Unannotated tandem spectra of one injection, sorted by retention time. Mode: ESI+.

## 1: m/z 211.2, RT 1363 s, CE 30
50.6 ... 819
53.8 ... 787
55.9 ... 779
65.4 ... 847
68.2 ... 920
74.2 ... 785
75.5 ... 879
77.2 ... 999
77.3 ... 805
77.5 ... 805
97.3 ... 854
102.1 ... 917
102.2 ... 972
115.6 ... 915
119.3 ... 982
185.0 ... 872

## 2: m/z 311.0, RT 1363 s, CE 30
52.6 ... 443
57.7 ... 343
61.0 ... 341
62.9 ... 365
65.4 ... 393
68.2 ... 356
86.8 ... 348
94.8 ... 366
105.6 ... 346
120.7 ... 409
120.8 ... 389
172.5 ... 346
218.1 ... 372
224.6 ... 369
225.0 ... 999
242.9 ... 357
296.4 ... 415
301.5 ... 355

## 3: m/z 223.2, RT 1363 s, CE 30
63.5 ... 933
63.5 ... 839
66.0 ... 780
66.1 ... 742
68.8 ... 843
68.8 ... 887
68.8 ... 738
77.7 ... 903
81.9 ... 799
82.2 ... 711
93.6 ... 796
108.6 ... 999
169.6 ... 869
173.7 ... 862
192.4 ... 862
195.9 ... 793

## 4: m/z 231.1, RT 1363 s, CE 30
50.3 ... 485
51.8 ... 455
53.8 ... 539
63.0 ... 443
65.4 ... 513
65.6 ... 455
68.1 ... 450
68.2 ... 508
77.3 ... 503
77.3 ... 489
102.1 ... 492
113.2 ... 544
117.5 ... 487
152.6 ... 460
163.3 ... 547
176.2 ... 484
224.9 ... 999
224.9 ... 592

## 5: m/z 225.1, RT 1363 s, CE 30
52.8 ... 692
54.2 ... 707
60.4 ... 729
60.6 ... 687
65.6 ... 906
74.0 ... 999
80.5 ... 738
83.1 ... 769
97.7 ... 693
99.7 ... 769
101.6 ... 817
105.5 ... 831
126.1 ... 791
134.7 ... 857
136.1 ... 740
190.0 ... 963

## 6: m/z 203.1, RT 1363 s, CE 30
53.0 ... 752
53.0 ... 774
60.4 ... 745
60.5 ... 776
62.3 ... 775
62.9 ... 841
65.3 ... 720
77.3 ... 783
78.7 ... 757
92.2 ... 876
96.4 ... 764
104.0 ... 851
168.3 ... 999
183.5 ... 808
190.9 ... 832

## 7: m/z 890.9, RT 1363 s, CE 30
63.3 ... 543
63.4 ... 512
66.0 ... 646
71.5 ... 527
74.7 ... 509
74.7 ... 491
153.8 ... 471
173.6 ... 476
215.8 ... 477
292.9 ... 470
301.5 ... 999
301.5 ... 971
345.0 ... 514
495.8 ... 547
506.0 ... 509
548.3 ... 453
779.7 ... 545
879.0 ... 572

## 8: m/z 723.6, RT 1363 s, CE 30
63.1 ... 202
77.4 ... 206
92.9 ... 187
102.3 ... 191
117.6 ... 194
135.5 ... 212
157.9 ... 209
207.5 ... 237
221.7 ... 999
233.5 ... 194
233.5 ... 188
259.1 ... 183
282.3 ... 215
301.5 ... 270
386.7 ... 205
474.5 ... 186
529.5 ... 221
698.3 ... 215

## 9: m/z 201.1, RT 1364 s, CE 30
59.7 ... 662
60.6 ... 721
61.6 ... 761
62.9 ... 802
63.0 ... 999
63.9 ... 697
65.4 ... 791
65.5 ... 766
65.5 ... 708
68.2 ... 739
72.0 ... 893
99.3 ... 810
104.2 ... 720
116.1 ... 723

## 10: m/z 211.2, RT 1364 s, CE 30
59.8 ... 759
62.8 ... 764
62.9 ... 826
63.0 ... 798
65.6 ... 867
70.0 ... 839
70.9 ... 999
102.2 ... 926
112.5 ... 951
141.4 ... 902
143.6 ... 878
146.1 ... 969
154.5 ... 972
159.0 ... 814
183.8 ... 837
185.6 ... 871
201.1 ... 808
204.1 ... 855

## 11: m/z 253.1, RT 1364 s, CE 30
52.1 ... 561
55.6 ... 571
60.5 ... 609
62.7 ... 558
63.0 ... 542
64.5 ... 584
65.5 ... 721
73.8 ... 573
84.6 ... 691
102.1 ... 621
112.0 ... 664
149.8 ... 651
150.0 ... 607
185.9 ... 644
224.8 ... 818
224.8 ... 999
226.5 ... 749
231.4 ... 657

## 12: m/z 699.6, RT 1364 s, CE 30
60.8 ... 576
62.9 ... 520
63.0 ... 521
65.4 ... 493
65.4 ... 515
68.1 ... 563
68.1 ... 615
77.0 ... 517
77.3 ... 496
130.7 ... 508
141.5 ... 529
158.5 ... 505
181.6 ... 493
301.5 ... 999
301.5 ... 621
391.3 ... 504
547.7 ... 519
693.9 ... 599

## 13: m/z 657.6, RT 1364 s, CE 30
60.6 ... 151
64.2 ... 171
68.2 ... 164
71.2 ... 175
72.2 ... 159
74.1 ... 159
77.4 ... 153
88.6 ... 181
102.1 ... 176
114.7 ... 155
143.4 ... 163
201.4 ... 151
214.8 ... 176
217.6 ... 162
221.7 ... 999
301.5 ... 300
339.5 ... 156
380.4 ... 171

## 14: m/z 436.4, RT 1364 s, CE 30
58.9 ... 152
63.1 ... 188
66.1 ... 157
68.8 ... 186
76.2 ... 185
78.1 ... 202
84.1 ... 180
120.3 ... 160
126.6 ... 185
136.7 ... 181
152.1 ... 171
157.8 ... 152
167.1 ... 156
221.7 ... 228
221.7 ... 999
221.7 ... 220
273.9 ... 185
281.8 ... 171

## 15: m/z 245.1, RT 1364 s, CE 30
50.5 ... 205
51.2 ... 208
51.4 ... 209
55.4 ... 213
58.0 ... 203
63.0 ... 231
64.7 ... 201
65.6 ... 204
68.2 ... 325
68.2 ... 240
75.7 ... 206
98.8 ... 240
107.3 ... 210
172.8 ... 218
179.3 ... 213
210.6 ... 237
222.6 ... 999
228.2 ... 234

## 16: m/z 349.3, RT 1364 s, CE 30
50.3 ... 241
55.8 ... 261
63.0 ... 279
65.5 ... 276
65.5 ... 318
65.6 ... 264
69.5 ... 284
91.9 ... 271
92.7 ... 259
100.6 ... 248
145.8 ... 264
296.5 ... 257
301.5 ... 999

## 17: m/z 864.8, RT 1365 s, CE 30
60.6 ... 480
63.0 ... 543
67.3 ... 559
70.8 ... 500
71.1 ... 687
77.4 ... 515
84.2 ... 458
92.8 ... 452
96.4 ... 458
98.2 ... 590
156.3 ... 489
160.0 ... 527
170.4 ... 549
181.7 ... 453
209.1 ... 511
224.2 ... 999
301.5 ... 547
502.6 ... 530

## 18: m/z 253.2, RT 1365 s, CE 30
58.3 ... 771
63.4 ... 884
65.3 ... 999
65.3 ... 787
65.4 ... 773
65.4 ... 784
67.3 ... 781
68.2 ... 903
73.9 ... 832
74.2 ... 826
77.2 ... 780
80.4 ... 872
80.7 ... 777
84.4 ... 817
91.1 ... 803
95.5 ... 851
111.6 ... 901
174.8 ... 998

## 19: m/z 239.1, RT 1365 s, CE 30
54.4 ... 810
60.7 ... 805
62.9 ... 799
63.1 ... 791
65.6 ... 831
68.3 ... 999
68.3 ... 809
74.0 ... 928
77.4 ... 791
78.4 ... 771
96.1 ... 806
115.3 ... 779
138.8 ... 759
145.4 ... 787
169.1 ... 797
171.0 ... 759
177.1 ... 791
199.3 ... 891

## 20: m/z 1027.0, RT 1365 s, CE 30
73.8 ... 527
99.2 ... 422
102.3 ... 483
145.1 ... 602
162.3 ... 513
167.9 ... 515
192.7 ... 491
213.1 ... 506
266.3 ... 494
301.5 ... 529
301.5 ... 999
409.2 ... 512
577.1 ... 534
578.3 ... 485

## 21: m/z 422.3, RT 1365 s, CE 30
52.7 ... 333
57.1 ... 291
58.2 ... 322
60.1 ... 295
70.4 ... 371
70.5 ... 322
76.8 ... 424
80.1 ... 377
86.6 ... 310
91.1 ... 410
106.4 ... 274
116.2 ... 293
164.9 ... 343
222.4 ... 999
298.8 ... 340
301.5 ... 379
339.7 ... 351
344.2 ... 298

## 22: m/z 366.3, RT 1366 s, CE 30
60.5 ... 409
62.3 ... 386
64.9 ... 474
65.0 ... 367
67.7 ... 400
67.7 ... 368
67.7 ... 384
69.4 ... 434
70.5 ... 471
70.5 ... 371
162.5 ... 382
181.7 ... 411
190.8 ... 390
206.2 ... 414
294.1 ... 385
301.5 ... 999
356.9 ... 459
361.6 ... 387

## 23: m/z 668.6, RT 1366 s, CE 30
57.0 ... 416
60.1 ... 383
61.1 ... 389
62.5 ... 548
65.1 ... 532
67.7 ... 599
70.5 ... 388
80.3 ... 496
84.0 ... 537
106.9 ... 433
112.6 ... 404
141.6 ... 388
154.4 ... 407
224.4 ... 999
283.9 ... 470
287.4 ... 461
303.2 ... 410
354.5 ... 443

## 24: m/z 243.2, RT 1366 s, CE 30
72.0 ... 294
76.4 ... 354
93.0 ... 334
115.7 ... 271
117.2 ... 361
117.7 ... 300
135.0 ... 315
141.5 ... 281
187.4 ... 320
204.6 ... 351
224.4 ... 999
236.9 ... 322

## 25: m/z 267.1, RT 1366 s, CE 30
50.9 ... 231
52.6 ... 240
57.6 ... 215
63.0 ... 312
63.0 ... 266
63.1 ... 273
65.5 ... 273
65.6 ... 284
65.6 ... 273
67.0 ... 227
68.2 ... 273
77.4 ... 265
84.6 ... 219
85.6 ... 216
194.4 ... 220
222.7 ... 999
222.7 ... 350
237.3 ... 228

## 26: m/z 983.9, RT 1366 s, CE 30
77.5 ... 713
86.2 ... 673
92.8 ... 739
100.0 ... 622
102.1 ... 798
106.7 ... 642
139.9 ... 676
150.2 ... 650
301.5 ... 999
549.8 ... 675

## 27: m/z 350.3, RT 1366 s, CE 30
63.6 ... 408
63.6 ... 352
68.9 ... 369
68.9 ... 524
110.0 ... 323
115.3 ... 322
127.7 ... 326
167.9 ... 350
185.4 ... 409
222.6 ... 521
222.6 ... 999
222.9 ... 338
223.2 ... 371
258.1 ... 347
260.8 ... 350
297.5 ... 397
325.6 ... 391
350.5 ... 344

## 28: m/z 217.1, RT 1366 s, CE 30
54.0 ... 718
56.5 ... 726
60.9 ... 729
65.6 ... 748
65.8 ... 761
68.3 ... 768
68.4 ... 756
69.2 ... 839
70.8 ... 911
76.6 ... 852
77.6 ... 805
97.5 ... 778
102.0 ... 751
102.2 ... 999
107.9 ... 737
110.2 ... 830
139.7 ... 744
198.3 ... 919

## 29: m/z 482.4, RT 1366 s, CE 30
50.4 ... 284
54.4 ... 297
65.4 ... 280
65.6 ... 278
68.2 ... 308
71.0 ... 350
74.2 ... 343
77.5 ... 303
80.9 ... 285
81.9 ... 302
86.3 ... 294
92.7 ... 307
113.4 ... 314
154.4 ... 290
219.5 ... 286
224.1 ... 999
367.1 ... 333
463.8 ... 301

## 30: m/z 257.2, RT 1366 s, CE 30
53.5 ... 459
58.3 ... 513
69.3 ... 433
74.1 ... 469
74.1 ... 469
77.4 ... 550
78.4 ... 463
92.9 ... 447
96.9 ... 427
126.2 ... 511
126.4 ... 456
174.3 ... 458
179.8 ... 455
182.0 ... 520
192.5 ... 447
223.5 ... 999
223.5 ... 901
254.5 ... 470

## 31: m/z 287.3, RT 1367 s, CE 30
52.1 ... 765
55.2 ... 769
62.0 ... 877
62.8 ... 999
65.4 ... 708
71.0 ... 919
71.0 ... 851
77.3 ... 921
88.5 ... 788
91.1 ... 841
91.9 ... 807
93.1 ... 889
93.2 ... 761
125.4 ... 797
143.6 ... 712
145.3 ... 772
157.8 ... 763
263.1 ... 806

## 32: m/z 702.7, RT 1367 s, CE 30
58.7 ... 465
60.1 ... 408
63.4 ... 472
65.9 ... 484
66.0 ... 475
67.3 ... 461
74.8 ... 440
89.9 ... 597
93.5 ... 467
111.7 ... 424
123.6 ... 450
252.5 ... 521
296.1 ... 478
301.5 ... 672
301.5 ... 999
309.3 ... 450
472.5 ... 467

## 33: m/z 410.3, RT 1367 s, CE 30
55.7 ... 319
60.2 ... 279
64.8 ... 352
65.5 ... 330
65.6 ... 307
68.3 ... 299
68.3 ... 280
68.3 ... 392
71.2 ... 312
76.5 ... 330
77.5 ... 326
113.7 ... 267
114.9 ... 282
155.4 ... 316
162.6 ... 286
222.1 ... 999
222.1 ... 687
301.5 ... 517

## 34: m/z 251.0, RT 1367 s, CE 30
51.7 ... 305
51.9 ... 308
63.0 ... 400
71.0 ... 366
71.1 ... 355
72.6 ... 310
74.1 ... 293
78.2 ... 310
78.5 ... 289
100.4 ... 358
102.1 ... 344
119.3 ... 328
130.7 ... 290
139.5 ... 313
151.4 ... 313
152.4 ... 334
171.2 ... 365
225.6 ... 999

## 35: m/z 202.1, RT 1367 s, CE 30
56.6 ... 815
63.0 ... 785
68.5 ... 966
74.0 ... 892
81.2 ... 814
84.6 ... 843
88.6 ... 836
98.9 ... 867
115.7 ... 846
137.4 ... 823
153.6 ... 953
165.4 ... 862
176.0 ... 999

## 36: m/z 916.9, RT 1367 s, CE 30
65.9 ... 253
66.0 ... 249
66.1 ... 241
78.0 ... 213
93.6 ... 217
100.4 ... 214
149.1 ... 298
179.5 ... 240
217.4 ... 233
273.4 ... 258
300.3 ... 234
301.5 ... 999
406.6 ... 334
462.8 ... 273
503.4 ... 244

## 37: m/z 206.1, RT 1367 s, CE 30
51.0 ... 785
55.9 ... 855
65.6 ... 999
137.4 ... 833
139.0 ... 799
156.6 ... 839

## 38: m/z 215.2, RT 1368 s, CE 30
50.4 ... 783
50.8 ... 766
53.3 ... 814
56.7 ... 748
63.5 ... 699
68.8 ... 834
68.8 ... 857
68.8 ... 749
71.7 ... 955
71.7 ... 833
74.8 ... 782
78.1 ... 905
81.6 ... 785
106.1 ... 821
179.2 ... 999
197.1 ... 882
198.8 ... 876

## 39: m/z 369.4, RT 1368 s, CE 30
50.7 ... 499
51.8 ... 386
53.1 ... 505
55.0 ... 385
57.7 ... 504
65.3 ... 491
67.0 ... 464
68.4 ... 510
68.5 ... 406
103.1 ... 460
107.0 ... 454
171.6 ... 455
222.3 ... 537
285.5 ... 532
301.5 ... 998
301.5 ... 999
330.8 ... 447
365.3 ... 486

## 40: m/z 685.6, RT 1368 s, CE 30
51.7 ... 421
62.7 ... 367
68.5 ... 431
68.5 ... 408
68.5 ... 420
68.5 ... 368
71.4 ... 365
71.4 ... 421
77.1 ... 409
81.5 ... 392
117.6 ... 393
137.2 ... 371
137.6 ... 450
224.5 ... 999
301.5 ... 560
376.9 ... 427
393.1 ... 388
470.6 ... 500

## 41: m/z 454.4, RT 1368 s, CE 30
53.4 ... 508
60.6 ... 579
60.7 ... 582
63.1 ... 573
68.3 ... 657
74.7 ... 611
102.6 ... 632
110.7 ... 519
127.9 ... 613
159.2 ... 543
176.5 ... 619
182.0 ... 541
225.6 ... 670
225.6 ... 999
238.0 ... 540
243.9 ... 616
298.0 ... 546
315.7 ... 543

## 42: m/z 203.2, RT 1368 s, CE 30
55.9 ... 869
56.7 ... 878
58.9 ... 740
58.9 ... 999
58.9 ... 686
59.0 ... 822
61.2 ... 692
61.5 ... 783
63.6 ... 892
63.7 ... 827
63.9 ... 693
66.1 ... 772
66.2 ... 983
71.6 ... 700
83.9 ... 739
119.9 ... 768
180.5 ... 852

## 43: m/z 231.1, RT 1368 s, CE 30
50.7 ... 310
54.1 ... 300
61.4 ... 303
62.9 ... 322
63.0 ... 323
63.1 ... 313
65.3 ... 360
65.9 ... 346
67.4 ... 376
68.3 ... 324
69.0 ... 307
77.7 ... 329
88.4 ... 312
104.7 ... 372
197.6 ... 327
211.5 ... 332
223.7 ... 345
225.3 ... 999

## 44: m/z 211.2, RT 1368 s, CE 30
62.9 ... 811
62.9 ... 976
63.0 ... 819
65.4 ... 839
65.6 ... 879
68.1 ... 999
68.5 ... 864
74.1 ... 843
77.3 ... 826
79.2 ... 872
87.6 ... 813
89.4 ... 864
95.1 ... 778
124.2 ... 794
133.8 ... 781
170.2 ... 784
199.2 ... 821
202.2 ... 938

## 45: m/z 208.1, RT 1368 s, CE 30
58.7 ... 712
60.6 ... 661
65.4 ... 688
65.4 ... 964
65.4 ... 837
65.5 ... 814
68.1 ... 772
73.9 ... 999
83.4 ... 743
84.3 ... 759
106.7 ... 731
120.0 ... 989
128.1 ... 728
145.1 ... 749
170.9 ... 705
187.9 ... 794

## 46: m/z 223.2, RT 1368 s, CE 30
52.6 ... 832
54.0 ... 829
62.8 ... 851
62.8 ... 841
68.1 ... 983
68.1 ... 934
73.8 ... 800
74.0 ... 999
86.1 ... 759
91.1 ... 963
178.9 ... 834

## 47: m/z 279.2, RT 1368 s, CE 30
52.2 ... 398
58.7 ... 350
59.2 ... 336
60.7 ... 396
61.0 ... 451
63.4 ... 511
63.4 ... 429
66.0 ... 448
66.3 ... 359
74.8 ... 410
78.2 ... 430
91.1 ... 516
161.1 ... 392
162.9 ... 408
199.6 ... 415
214.5 ... 384
223.7 ... 999
265.8 ... 396

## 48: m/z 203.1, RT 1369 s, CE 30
51.7 ... 694
52.2 ... 795
65.6 ... 748
65.6 ... 999
68.2 ... 851
71.2 ... 751
74.1 ... 777
74.3 ... 803
76.1 ... 794
77.8 ... 805
88.8 ... 777
113.6 ... 854
119.6 ... 888
128.4 ... 732

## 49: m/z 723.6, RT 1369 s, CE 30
50.9 ... 457
65.6 ... 494
65.6 ... 500
74.2 ... 544
81.0 ... 521
97.6 ... 497
98.4 ... 531
106.9 ... 518
119.7 ... 545
150.4 ... 470
159.9 ... 480
169.3 ... 474
215.1 ... 486
224.9 ... 999
315.6 ... 481
453.9 ... 463
500.3 ... 599
582.6 ... 509

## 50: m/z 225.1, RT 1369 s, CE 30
50.2 ... 349
60.3 ... 371
60.6 ... 442
62.9 ... 463
65.0 ... 380
68.3 ... 387
91.8 ... 415
98.3 ... 388
131.9 ... 480
151.4 ... 358
203.7 ... 374
223.1 ... 999

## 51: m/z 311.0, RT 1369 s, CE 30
54.9 ... 434
63.7 ... 422
66.2 ... 518
68.9 ... 415
74.9 ... 475
82.1 ... 419
102.1 ... 534
115.3 ... 564
123.8 ... 431
132.0 ... 447
143.4 ... 520
151.8 ... 426
223.1 ... 959
223.1 ... 999
233.6 ... 462
301.9 ... 527

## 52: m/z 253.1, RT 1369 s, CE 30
61.5 ... 243
64.9 ... 233
65.3 ... 274
65.7 ... 259
68.2 ... 371
68.3 ... 266
68.3 ... 225
70.5 ... 263
71.2 ... 217
71.9 ... 211
75.1 ... 244
99.6 ... 234
116.1 ... 220
122.4 ... 229
124.2 ... 238
171.8 ... 238
222.1 ... 999
232.2 ... 235

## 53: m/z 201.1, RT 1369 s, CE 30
63.0 ... 913
65.6 ... 900
68.2 ... 889
71.1 ... 923
72.0 ... 955
74.2 ... 805
84.5 ... 798
87.5 ... 833
102.1 ... 999
119.6 ... 871
171.4 ... 931

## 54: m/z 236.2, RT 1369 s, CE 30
53.1 ... 410
56.2 ... 418
61.1 ... 490
61.1 ... 435
63.4 ... 550
63.5 ... 448
66.1 ... 500
66.6 ... 410
78.0 ... 448
85.9 ... 404
118.2 ... 489
148.1 ... 443
224.6 ... 999

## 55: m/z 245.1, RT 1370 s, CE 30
53.3 ... 584
55.5 ... 567
60.5 ... 650
62.5 ... 664
62.9 ... 762
62.9 ... 904
65.4 ... 999
65.4 ... 718
68.1 ... 754
74.0 ... 659
84.5 ... 581
111.8 ... 571
113.8 ... 601
119.6 ... 663
152.2 ... 724
159.9 ... 659
167.9 ... 573
231.5 ... 669

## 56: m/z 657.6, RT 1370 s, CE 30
55.1 ... 165
60.3 ... 162
62.9 ... 162
68.2 ... 182
70.9 ... 176
71.1 ... 171
77.8 ... 153
97.1 ... 160
99.6 ... 159
146.5 ... 168
186.7 ... 150
186.8 ... 171
221.7 ... 999
280.9 ... 152
446.2 ... 176
542.5 ... 155
555.3 ... 154
561.2 ... 159

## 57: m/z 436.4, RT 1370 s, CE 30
60.5 ... 385
60.5 ... 466
62.2 ... 387
68.1 ... 470
74.1 ... 440
102.3 ... 409
115.0 ... 449
126.2 ... 401
133.3 ... 392
169.3 ... 444
172.2 ... 417
174.6 ... 437
203.2 ... 445
213.2 ... 409
223.4 ... 380
224.3 ... 461
301.5 ... 999
351.8 ... 418

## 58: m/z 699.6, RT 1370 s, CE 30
51.6 ... 502
52.3 ... 396
56.6 ... 430
58.1 ... 404
58.7 ... 465
66.0 ... 455
68.5 ... 500
111.3 ... 454
114.0 ... 423
128.0 ... 428
190.4 ... 457
197.9 ... 427
267.4 ... 438
301.5 ... 858
301.5 ... 999
330.8 ... 502
494.2 ... 441
618.0 ... 519

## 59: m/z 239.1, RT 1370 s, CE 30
51.5 ... 729
63.0 ... 818
65.5 ... 756
65.5 ... 999
65.5 ... 745
67.8 ... 728
68.2 ... 764
68.2 ... 789
75.2 ... 694
77.4 ... 706
77.4 ... 766
77.4 ... 780
88.6 ... 836
92.9 ... 712
114.2 ... 705
131.4 ... 770
150.5 ... 699
177.6 ... 723

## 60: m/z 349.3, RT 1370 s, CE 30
57.1 ... 404
63.4 ... 487
65.5 ... 416
71.1 ... 412
81.7 ... 409
84.6 ... 480
92.8 ... 416
114.4 ... 427
118.5 ... 457
128.6 ... 404
146.4 ... 410
202.7 ... 402
218.7 ... 449
225.3 ... 999
235.3 ... 412
245.9 ... 460
258.8 ... 412
302.7 ... 413

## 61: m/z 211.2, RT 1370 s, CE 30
52.0 ... 708
62.8 ... 916
65.5 ... 736
67.5 ... 643
68.1 ... 673
74.0 ... 999
74.2 ... 742
80.3 ... 713
84.6 ... 750
85.0 ... 891
88.4 ... 702
92.7 ... 738
114.9 ... 827
121.6 ... 736
137.5 ... 734
140.1 ... 677
154.8 ... 746
196.2 ... 740

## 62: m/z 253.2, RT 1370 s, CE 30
51.9 ... 493
52.0 ... 500
54.5 ... 603
58.8 ... 503
62.7 ... 545
63.4 ... 520
65.9 ... 498
66.0 ... 538
68.7 ... 489
68.7 ... 521
74.7 ... 628
77.9 ... 510
141.5 ... 532
145.5 ... 522
194.9 ... 516
221.2 ... 512
224.2 ... 931
224.2 ... 999

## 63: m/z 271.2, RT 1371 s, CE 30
58.2 ... 409
60.1 ... 413
61.0 ... 463
62.9 ... 467
65.4 ... 489
68.1 ... 455
68.2 ... 477
68.2 ... 550
74.1 ... 503
94.9 ... 453
97.2 ... 424
98.3 ... 423
102.3 ... 433
132.7 ... 420
157.1 ... 450
168.2 ... 452
224.4 ... 515
225.5 ... 999

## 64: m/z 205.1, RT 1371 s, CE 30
59.9 ... 801
60.2 ... 764
63.7 ... 830
66.3 ... 823
68.1 ... 999
68.1 ... 830
74.0 ... 810
74.1 ... 784
77.4 ... 805
97.2 ... 744
115.3 ... 848
122.8 ... 890
160.5 ... 889

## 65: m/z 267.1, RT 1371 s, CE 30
50.2 ... 895
54.4 ... 802
63.7 ... 908
68.2 ... 979
74.2 ... 839
76.5 ... 935
77.4 ... 999
114.9 ... 897
121.2 ... 840
133.4 ... 997

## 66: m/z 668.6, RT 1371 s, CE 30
63.0 ... 185
63.0 ... 178
65.5 ... 168
68.3 ... 167
74.2 ... 173
76.3 ... 172
77.4 ... 164
86.0 ... 168
134.0 ... 192
197.7 ... 166
201.2 ... 201
221.8 ... 999
268.4 ... 165
301.5 ... 234
303.8 ... 166
428.3 ... 197
434.2 ... 198
530.3 ... 180

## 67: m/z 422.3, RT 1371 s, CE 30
56.4 ... 238
63.0 ... 210
65.6 ... 273
65.6 ... 242
68.2 ... 237
68.3 ... 304
77.4 ... 227
77.4 ... 224
80.9 ... 202
84.5 ... 200
97.4 ... 207
101.6 ... 253
110.5 ... 213
203.4 ... 212
222.4 ... 999
257.7 ... 208
301.5 ... 282
348.5 ... 233

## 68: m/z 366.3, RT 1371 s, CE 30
51.5 ... 281
63.0 ... 276
66.3 ... 264
68.1 ... 321
68.2 ... 305
80.0 ... 258
90.9 ... 301
94.2 ... 307
102.4 ... 280
117.9 ... 307
146.9 ... 302
158.1 ... 290
161.1 ... 311
198.4 ... 389
210.2 ... 287
230.4 ... 265
286.4 ... 315
301.5 ... 999

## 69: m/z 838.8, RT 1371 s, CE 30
63.4 ... 349
63.5 ... 437
66.0 ... 349
66.1 ... 365
68.8 ... 452
71.5 ... 334
71.7 ... 345
103.1 ... 353
161.1 ... 351
183.3 ... 329
257.0 ... 373
292.2 ... 408
301.5 ... 999
411.2 ... 396
443.0 ... 390
452.0 ... 342
722.3 ... 386
733.8 ... 327

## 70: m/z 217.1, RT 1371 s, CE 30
55.1 ... 689
57.6 ... 759
65.5 ... 827
65.5 ... 894
68.1 ... 672
68.2 ... 753
68.2 ... 810
68.3 ... 788
71.1 ... 807
71.2 ... 729
77.4 ... 999
77.5 ... 953
95.1 ... 667
102.3 ... 686
110.4 ... 706
118.4 ... 783
127.7 ... 763
143.1 ... 671

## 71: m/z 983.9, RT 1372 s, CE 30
68.2 ... 234
74.6 ... 228
77.4 ... 215
88.6 ... 244
96.7 ... 206
102.1 ... 261
103.1 ... 216
112.7 ... 231
152.3 ... 220
204.6 ... 220
261.5 ... 238
295.0 ... 238
301.5 ... 999
326.4 ... 213
386.2 ... 244
495.7 ... 227
636.1 ... 270
800.3 ... 279

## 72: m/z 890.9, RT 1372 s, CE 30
62.2 ... 585
62.9 ... 652
65.4 ... 580
65.4 ... 675
68.0 ... 624
70.9 ... 680
82.6 ... 600
107.9 ... 622
137.5 ... 611
143.4 ... 646
220.6 ... 640
225.4 ... 603
250.4 ... 665
301.5 ... 999
483.4 ... 644
549.9 ... 599
558.6 ... 640
628.5 ... 874

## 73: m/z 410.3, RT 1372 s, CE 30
51.4 ... 231
68.3 ... 236
71.0 ... 328
74.1 ... 231
79.3 ... 215
80.9 ... 213
86.4 ... 236
93.0 ... 248
110.0 ... 222
146.2 ... 244
152.0 ... 241
157.4 ... 228
174.8 ... 232
194.5 ... 256
222.6 ... 999
238.4 ... 236
301.5 ... 276
367.5 ... 264

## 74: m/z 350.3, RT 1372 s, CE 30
57.1 ... 193
65.6 ... 170
68.3 ... 154
68.3 ... 155
71.3 ... 137
74.1 ... 154
74.2 ... 139
76.6 ... 142
81.0 ... 149
90.1 ... 156
124.8 ... 155
150.4 ... 141
153.4 ... 160
188.9 ... 154
221.3 ... 999
255.3 ... 140
301.5 ... 226
336.8 ... 154

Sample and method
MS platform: Thermo Q Exactive HF-X Orbitrap
Method: reversed phase C30, polarity switching
Run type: pooled QC
Sample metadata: sample source: Plasma VLDL Fraction; chromatography: Reversed phase; Thermo Accucore C30 (150 x 2.1 mm, 2.6 µm); material: Blood (plasma); sec fraction: QC Pool
Study: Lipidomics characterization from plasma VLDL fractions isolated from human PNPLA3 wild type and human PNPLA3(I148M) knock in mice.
